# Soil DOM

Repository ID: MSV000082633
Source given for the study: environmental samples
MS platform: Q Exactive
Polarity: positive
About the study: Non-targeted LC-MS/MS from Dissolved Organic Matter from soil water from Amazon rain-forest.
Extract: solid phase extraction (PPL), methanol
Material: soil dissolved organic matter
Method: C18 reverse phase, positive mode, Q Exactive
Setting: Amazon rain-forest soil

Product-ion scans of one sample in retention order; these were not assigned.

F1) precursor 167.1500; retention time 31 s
mz = np.array([84.9594, 102.9698, 120.9803, 125.9857, 143.9962, 167.1536])
i = np.array([999, 264, 158, 33, 75, 467])

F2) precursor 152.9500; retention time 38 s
mz = np.array([76.9277, 84.0113, 84.9594, 88.9897, 89.0018, 93.9011, 97.0075, 98.0071, 102.0216, 107.0004, 111.9675, 112.0055, 117.9589, 120.0318, 125.0104, 125.0593, 130.0160, 135.0905, 148.0267])
i = np.array([47, 62, 48, 63, 101, 51, 57, 38, 529, 309, 73, 50, 48, 183, 44, 49, 999, 51, 136])

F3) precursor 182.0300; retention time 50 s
mz = np.array([80.9448, 116.9656, 130.9814, 144.9968, 153.9072, 156.9969, 159.0125, 168.8943])
i = np.array([35, 186, 142, 89, 36, 58, 999, 41])

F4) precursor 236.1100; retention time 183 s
mz = np.array([159.0646])
i = np.array([999])

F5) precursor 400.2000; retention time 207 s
mz = np.array([173.0960, 187.1109, 189.0899, 215.1064, 231.1000, 233.1162, 243.1010, 245.0793, 245.1162, 249.1112, 257.1160, 259.0940, 273.1105, 275.1259, 277.1048, 283.0938, 285.1104, 287.0902, 291.1219, 301.1052, 301.1414, 305.0998, 319.0804, 319.1161, 319.1525, 329.1004, 329.1370, 337.0902, 337.1273, 347.0747, 347.1112, 347.1485, 365.0845, 365.1215, 365.1597, 383.1320])
i = np.array([98, 88, 96, 103, 218, 92, 88, 95, 101, 106, 97, 196, 270, 187, 223, 90, 99, 199, 244, 313, 198, 191, 145, 600, 234, 202, 162, 253, 470, 95, 565, 421, 249, 999, 306, 487])

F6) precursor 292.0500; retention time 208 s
mz = np.array([173.9864, 174.9706, 202.9653, 219.9921, 274.1425, 292.0488])
i = np.array([112, 193, 999, 397, 31, 116])

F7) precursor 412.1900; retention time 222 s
mz = np.array([213.0900, 215.1062, 225.1263, 227.1050, 229.1211, 241.1233, 243.0998, 245.1156, 253.1220, 255.1008, 257.1166, 259.1324, 271.0960, 271.1322, 285.1106, 285.1465, 289.1050, 299.1261, 303.1224, 303.1567, 313.1049, 313.1422, 317.0995, 317.1337, 331.1159, 331.1530, 335.1110, 341.1366, 349.0895, 349.1273, 359.0724, 359.1116, 359.1505, 377.1192, 377.1652, 395.1331])
i = np.array([94, 269, 121, 96, 124, 97, 109, 183, 91, 94, 208, 110, 210, 126, 325, 88, 124, 130, 233, 99, 342, 200, 220, 131, 505, 259, 89, 90, 105, 419, 92, 366, 380, 999, 485, 577])

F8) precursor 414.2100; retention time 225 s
mz = np.array([173.0955, 199.1111, 227.1057, 229.0857, 241.1216, 243.1008, 245.1169, 255.1012, 259.0953, 259.1312, 269.1151, 271.1324, 273.1106, 287.1264, 289.1414, 297.1104, 301.1060, 305.1007, 305.1352, 315.0868, 315.1216, 317.1364, 319.1162, 333.0950, 333.1322, 343.1163, 343.1523, 351.1061, 351.1429, 361.0890, 361.1273, 361.1649, 379.0937, 379.1392, 397.1046, 397.1491])
i = np.array([119, 127, 259, 115, 114, 251, 203, 237, 121, 126, 209, 222, 292, 396, 115, 115, 207, 242, 162, 144, 451, 115, 230, 321, 735, 294, 168, 425, 479, 180, 731, 254, 523, 999, 382, 316])

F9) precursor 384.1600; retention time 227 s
mz = np.array([189.0898, 215.1057, 229.1216, 231.0998, 233.1154, 241.1216, 243.1008, 245.1145, 257.0801, 257.1151, 261.0752, 261.1117, 271.0946, 275.1262, 277.1069, 285.1115, 285.1472, 289.1056, 303.0865, 303.1210, 303.1575, 307.1169, 313.1066, 313.1394, 321.0944, 321.1322, 331.0799, 331.1157, 331.1518, 349.0894, 349.1264, 349.1641, 367.0988, 367.1375, 367.1752, 384.1653])
i = np.array([123, 217, 116, 187, 109, 118, 233, 100, 112, 339, 105, 296, 101, 230, 99, 325, 230, 266, 162, 654, 266, 222, 110, 101, 219, 416, 120, 537, 355, 272, 999, 329, 228, 587, 210, 402])

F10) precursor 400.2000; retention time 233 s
mz = np.array([173.0954, 187.1108, 189.0903, 203.1058, 213.0909, 217.0853, 229.1215, 231.1004, 243.0996, 245.1165, 257.1162, 259.0951, 261.1108, 263.1266, 273.1115, 273.1475, 275.1271, 277.1061, 287.1260, 291.1211, 301.1058, 301.1413, 303.1214, 305.1005, 319.1165, 319.1523, 329.1011, 329.1375, 337.1270, 347.1114, 347.1482, 365.0837, 365.1214, 365.1588, 383.1303, 383.1702])
i = np.array([93, 167, 157, 171, 149, 195, 164, 228, 95, 198, 99, 311, 97, 99, 319, 197, 178, 279, 174, 284, 268, 265, 181, 160, 575, 274, 188, 228, 452, 593, 368, 124, 999, 432, 532, 177])

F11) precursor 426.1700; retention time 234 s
mz = np.array([161.0951, 213.1261, 215.1064, 225.1276, 227.1052, 239.1053, 241.1218, 243.1376, 253.1203, 255.1006, 267.0993, 271.1310, 281.1160, 283.1316, 285.1095, 299.1255, 303.1223, 317.1037, 317.1372, 327.1212, 327.1562, 345.0993, 345.1318, 345.1700, 349.1270, 355.1166, 355.1542, 363.1043, 363.1431, 373.1256, 373.1653, 391.0985, 391.1373, 391.1773, 409.1465, 426.1759])
i = np.array([102, 95, 130, 106, 92, 109, 195, 100, 104, 99, 100, 96, 107, 215, 224, 200, 183, 126, 131, 295, 121, 99, 524, 104, 199, 181, 102, 105, 406, 485, 287, 180, 999, 227, 482, 225])

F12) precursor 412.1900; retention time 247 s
mz = np.array([201.0898, 213.0897, 215.1064, 227.1061, 229.1219, 239.1064, 241.1214, 243.1013, 243.1360, 257.1159, 271.0954, 271.1307, 285.1108, 285.1437, 287.1263, 289.1058, 295.1321, 299.1271, 303.1217, 313.1053, 313.1423, 317.1010, 317.1362, 331.1176, 331.1478, 335.1118, 341.1373, 349.1262, 349.1641, 359.1133, 359.1470, 377.1203, 377.1597, 395.1301, 395.1716, 412.1945])
i = np.array([232, 128, 214, 252, 209, 126, 233, 201, 260, 221, 292, 245, 351, 121, 127, 213, 226, 223, 270, 278, 346, 257, 177, 519, 447, 224, 353, 624, 186, 494, 607, 999, 886, 842, 238, 314])

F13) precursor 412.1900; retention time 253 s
mz = np.array([187.1114, 189.0905, 215.1064, 217.1217, 225.1270, 227.1065, 241.1206, 243.1015, 261.1109, 267.1371, 271.0950, 271.1316, 285.1098, 285.1469, 287.1273, 289.1051, 299.1267, 303.1210, 303.1553, 313.1053, 313.1426, 317.1014, 331.1154, 331.1529, 335.1113, 341.1006, 341.1376, 349.1269, 349.1645, 359.1108, 359.1484, 377.0798, 377.1212, 377.1598, 395.1289, 395.1793])
i = np.array([105, 194, 218, 170, 167, 195, 198, 202, 189, 180, 252, 245, 205, 243, 176, 205, 213, 326, 110, 239, 263, 220, 430, 512, 155, 109, 208, 607, 285, 286, 529, 109, 999, 725, 667, 358])

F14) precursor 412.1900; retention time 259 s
mz = np.array([177.0908, 199.1120, 225.1272, 227.1060, 229.1214, 243.1375, 257.1156, 259.1319, 261.1114, 271.0959, 271.1317, 285.1113, 285.1474, 287.1266, 289.1069, 295.1312, 299.1255, 303.1215, 313.1058, 313.1416, 315.1234, 317.1004, 317.1371, 331.1155, 331.1532, 335.1469, 341.1375, 349.1268, 349.1649, 359.1145, 359.1466, 377.1167, 377.1615, 377.1963, 395.1266, 395.1791])
i = np.array([249, 161, 259, 282, 223, 252, 279, 237, 260, 201, 295, 307, 311, 343, 137, 215, 319, 321, 368, 407, 159, 365, 297, 670, 813, 134, 315, 717, 416, 572, 690, 984, 999, 138, 728, 427])

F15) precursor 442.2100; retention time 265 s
mz = np.array([139.0749, 161.0953, 163.0752, 189.0912, 201.0906, 205.0853, 213.0910, 215.1066, 217.0853, 257.1166, 259.0964, 269.1161, 287.1263, 299.1263, 301.1058, 301.1414, 315.1207, 315.1565, 317.1367, 319.1157, 333.1323, 343.1164, 343.1531, 347.1114, 361.1241, 361.1627, 365.1211, 371.1079, 371.1477, 379.1348, 379.1757, 389.1172, 389.1643, 407.1253, 407.1707, 425.1395])
i = np.array([124, 210, 134, 215, 124, 135, 127, 134, 252, 233, 191, 212, 311, 260, 364, 207, 336, 193, 247, 198, 278, 471, 311, 300, 614, 397, 129, 185, 293, 495, 249, 739, 562, 999, 628, 396])

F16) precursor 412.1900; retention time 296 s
mz = np.array([157.1004, 185.0953, 215.1062, 227.1060, 229.1212, 243.1373, 253.1213, 257.1164, 261.1094, 267.1369, 269.1526, 271.1317, 285.1108, 285.1468, 289.1059, 289.1411, 299.1263, 303.1213, 303.1567, 313.1048, 313.1413, 317.1011, 317.1371, 331.1155, 331.1526, 333.1676, 341.1362, 349.1335, 349.1627, 359.1095, 359.1479, 359.1851, 377.1200, 377.1580, 395.1239, 395.1748])
i = np.array([153, 150, 159, 202, 155, 203, 198, 230, 146, 176, 161, 303, 145, 256, 193, 196, 190, 200, 206, 138, 339, 158, 209, 298, 556, 136, 237, 339, 406, 262, 601, 152, 489, 999, 375, 440])

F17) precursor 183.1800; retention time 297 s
mz = np.array([83.0853, 90.9473, 101.1069, 108.9579, 113.9632, 123.0798, 131.9736, 141.9578, 148.9762, 159.9685])
i = np.array([44, 126, 999, 37, 562, 43, 232, 136, 46, 164])

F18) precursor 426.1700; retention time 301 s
mz = np.array([135.0792, 151.0743, 173.0947, 215.1060, 229.1212, 257.1154, 259.1318, 271.1311, 275.1262, 285.1109, 285.1454, 299.1260, 301.1411, 303.1214, 303.1570, 313.1054, 313.1420, 317.1367, 327.1211, 327.1564, 329.1353, 331.1154, 331.1534, 345.1315, 345.1690, 349.1266, 355.1512, 363.1418, 363.1804, 373.1239, 373.1641, 391.1313, 391.1831, 409.1424, 409.1874, 426.1700])
i = np.array([165, 180, 222, 245, 162, 245, 174, 233, 187, 220, 227, 280, 214, 265, 205, 171, 296, 269, 242, 333, 167, 260, 174, 722, 436, 281, 143, 496, 249, 401, 559, 999, 529, 650, 266, 266])

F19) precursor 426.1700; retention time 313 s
mz = np.array([123.0799, 211.1113, 215.1065, 225.1270, 229.1215, 241.1212, 243.0998, 243.1373, 271.1313, 285.1461, 287.1262, 299.1256, 299.1632, 303.1207, 303.1566, 313.1053, 313.1417, 317.1369, 317.1731, 327.1204, 327.1575, 331.1165, 331.1526, 345.1348, 345.1633, 349.1270, 355.1520, 363.1419, 363.1802, 373.1256, 373.1636, 391.1297, 391.1809, 409.1410, 409.1865, 426.1715])
i = np.array([209, 202, 296, 208, 259, 192, 212, 247, 352, 311, 225, 386, 229, 328, 195, 225, 338, 290, 276, 250, 540, 300, 262, 578, 544, 286, 396, 737, 248, 597, 776, 999, 899, 526, 323, 504])

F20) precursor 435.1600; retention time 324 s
mz = np.array([109.0645, 111.0438, 119.0849, 121.0645, 121.1009, 123.0797, 133.1004, 135.0801, 149.0953, 151.0748, 163.0753, 173.0956, 175.1117, 193.0854, 215.1058, 225.1273, 227.1047, 241.1218, 253.1195, 255.1380, 265.1211, 279.1382, 283.1293, 293.1492, 299.1263, 339.1589, 357.1292, 371.1838, 375.1423, 389.1549, 399.1356, 399.1804, 417.1050, 417.1492, 417.1919, 435.1581])
i = np.array([70, 61, 81, 56, 53, 89, 55, 67, 56, 53, 71, 66, 55, 67, 132, 77, 62, 63, 56, 69, 60, 57, 54, 66, 68, 78, 55, 56, 127, 53, 73, 67, 61, 155, 77, 999])

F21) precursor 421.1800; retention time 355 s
mz = np.array([97.0646, 107.0854, 109.0643, 123.0800, 135.0798, 157.1013, 159.0798, 161.0953, 163.0751, 173.0954, 175.0748, 175.1111, 191.0692, 193.0856, 205.0850, 211.1110, 213.1278, 215.1068, 223.1116, 227.1054, 229.1208, 255.1010, 283.1331, 297.1468, 313.1778, 315.1576, 325.1424, 339.1570, 343.1509, 357.1679, 361.1650, 375.1774, 385.1629, 403.1303, 403.1726, 403.2159])
i = np.array([346, 845, 766, 354, 462, 445, 431, 347, 326, 332, 407, 345, 324, 339, 376, 393, 341, 362, 349, 392, 323, 366, 397, 433, 337, 422, 458, 323, 784, 429, 411, 833, 382, 345, 999, 365])

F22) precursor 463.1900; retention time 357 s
mz = np.array([95.0491, 95.0853, 97.0645, 105.0696, 107.0854, 109.0639, 111.0800, 121.1007, 123.0802, 125.0594, 133.1005, 135.0799, 145.1007, 151.0743, 159.0798, 161.0958, 163.0746, 177.0903, 191.0679, 203.1051, 205.0855, 213.0894, 225.1268, 231.1006, 255.1363, 283.1307, 296.1264, 297.1464, 343.1539, 353.1711, 355.1880, 357.1688, 363.1953, 381.1666, 445.1815, 446.1900])
i = np.array([600, 787, 524, 656, 729, 697, 724, 537, 521, 668, 805, 658, 791, 568, 626, 999, 769, 995, 632, 540, 549, 745, 596, 761, 572, 580, 667, 649, 684, 716, 662, 639, 574, 723, 884, 562])

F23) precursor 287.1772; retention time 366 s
mz = np.array([83.0854, 125.1068, 207.1848, 287.1787])
i = np.array([232, 999, 613, 81])

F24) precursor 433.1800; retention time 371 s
mz = np.array([93.0697, 95.0851, 107.0851, 109.0641, 119.0853, 121.1008, 123.0801, 131.0859, 133.1012, 135.0798, 137.0591, 145.1010, 147.0809, 149.0958, 157.1007, 159.1160, 161.0952, 163.0746, 165.0910, 173.0962, 187.1108, 189.0904, 199.1107, 211.1107, 215.1060, 227.1048, 229.1216, 327.1581, 355.1512, 355.1881, 387.1760, 387.2172, 397.2022, 401.1609, 415.1700, 415.2158])
i = np.array([545, 553, 483, 599, 599, 474, 381, 407, 613, 671, 418, 414, 401, 389, 640, 565, 425, 562, 381, 431, 608, 741, 381, 513, 395, 537, 526, 438, 648, 485, 457, 472, 662, 435, 564, 999])

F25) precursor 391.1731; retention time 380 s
mz = np.array([107.0847, 119.0852, 121.0643, 137.0958, 147.0798, 149.0228, 149.0958, 157.1002, 159.0797, 159.1160, 175.1099, 199.1120, 211.1106, 217.1227, 243.1362, 253.1213, 267.1368, 271.1335, 281.1523, 285.1451, 295.1311, 299.1270, 309.1822, 313.1431, 313.1753, 327.1586, 331.1518, 345.1670, 355.1523, 355.1914, 356.1555, 359.1473, 373.1233, 373.1620, 373.2006, 391.1690])
i = np.array([84, 55, 57, 55, 61, 809, 60, 61, 56, 56, 55, 71, 58, 56, 57, 75, 78, 69, 67, 63, 80, 60, 79, 97, 86, 87, 66, 162, 205, 69, 54, 60, 121, 276, 180, 999])

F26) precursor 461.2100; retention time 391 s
mz = np.array([81.0696, 83.0487, 93.0696, 97.0645, 107.0848, 109.0643, 109.1007, 119.0850, 121.1008, 135.0794, 145.0999, 147.0808, 149.0956, 161.0946, 175.0748, 177.0898, 187.0750, 191.1057, 203.1060, 211.1114, 213.0890, 217.0830, 225.1274, 241.1212, 245.1160, 263.1415, 267.1377, 283.1297, 307.1676, 309.1838, 311.1631, 316.3617, 333.1472, 337.1755, 379.1915, 417.1841])
i = np.array([481, 518, 615, 466, 471, 588, 635, 577, 627, 493, 606, 470, 648, 680, 559, 999, 670, 671, 731, 507, 719, 508, 502, 791, 594, 518, 493, 580, 464, 450, 451, 530, 658, 523, 671, 523])

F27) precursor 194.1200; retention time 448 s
mz = np.array([107.0485, 135.0434, 194.1166])
i = np.array([30, 492, 999])

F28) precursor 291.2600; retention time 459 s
mz = np.array([81.0696, 147.1161, 165.1266, 182.1531, 200.1635, 214.1792, 227.2106, 263.0883, 273.0725])
i = np.array([37, 45, 47, 153, 46, 999, 121, 75, 51])

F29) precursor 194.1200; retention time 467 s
mz = np.array([101.0787, 102.0802, 107.0487, 119.0486, 120.0520, 121.0544, 135.0434, 194.1166])
i = np.array([49, 27, 37, 169, 730, 830, 487, 999])

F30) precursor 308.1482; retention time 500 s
mz = np.array([116.0523, 172.1146, 308.1482])
i = np.array([434, 347, 999])

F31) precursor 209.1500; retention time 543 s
mz = np.array([81.0696, 84.9594, 85.9628, 95.0851, 102.9698, 120.9803, 125.9859, 126.9895, 143.9963, 145.0000, 150.0651, 173.1317, 194.1294, 209.1527])
i = np.array([21, 444, 76, 18, 95, 48, 52, 35, 128, 93, 36, 20, 24, 999])

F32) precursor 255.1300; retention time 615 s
mz = np.array([130.1584, 156.1376])
i = np.array([999, 107])

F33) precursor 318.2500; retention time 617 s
mz = np.array([277.2238])
i = np.array([999])

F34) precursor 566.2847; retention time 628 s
mz = np.array([105.0331, 345.1408, 347.1573, 362.1429, 362.1810, 363.1515, 377.1670, 378.1746, 513.2625])
i = np.array([90, 41, 38, 189, 53, 186, 280, 999, 54])

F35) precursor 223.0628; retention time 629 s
mz = np.array([91.0571, 95.0849, 108.9022, 112.9664, 117.9447, 127.1094, 130.9769, 140.9511, 140.9612, 158.9711, 181.9872, 207.0311, 209.0097, 223.0629])
i = np.array([39, 25, 18, 125, 20, 16, 25, 18, 112, 146, 23, 99, 33, 999])

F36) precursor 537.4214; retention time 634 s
mz = np.array([281.2932, 282.2771, 299.3032, 306.2609, 505.3935, 537.4216])
i = np.array([42, 260, 34, 22, 113, 999])

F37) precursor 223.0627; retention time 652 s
mz = np.array([86.8760, 91.0570, 93.0365, 112.9663, 123.9701, 139.9628, 140.9607, 158.9720, 179.9438, 181.9874, 207.0300, 209.0106, 210.9914, 223.0629])
i = np.array([8, 50, 10, 81, 10, 10, 66, 63, 9, 11, 69, 64, 13, 999])

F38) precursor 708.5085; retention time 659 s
mz = np.array([91.0570, 327.0763, 359.0237, 361.0245, 383.1393, 439.2014, 495.2639, 551.3259, 607.3886, 663.4512])
i = np.array([124, 100, 44, 52, 285, 505, 999, 556, 611, 447])

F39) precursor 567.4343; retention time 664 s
mz = np.array([161.0956, 203.1059, 235.1326, 249.1837, 283.2797, 291.1939, 307.1890, 311.3109, 312.3161])
i = np.array([334, 228, 30, 376, 97, 999, 83, 87, 55])

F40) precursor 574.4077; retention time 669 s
mz = np.array([91.9121, 121.1003, 256.2553, 265.0557, 395.2568, 399.2130, 425.2670, 441.3141, 455.2786, 511.3378])
i = np.array([64, 47, 49, 53, 83, 84, 999, 55, 188, 192])
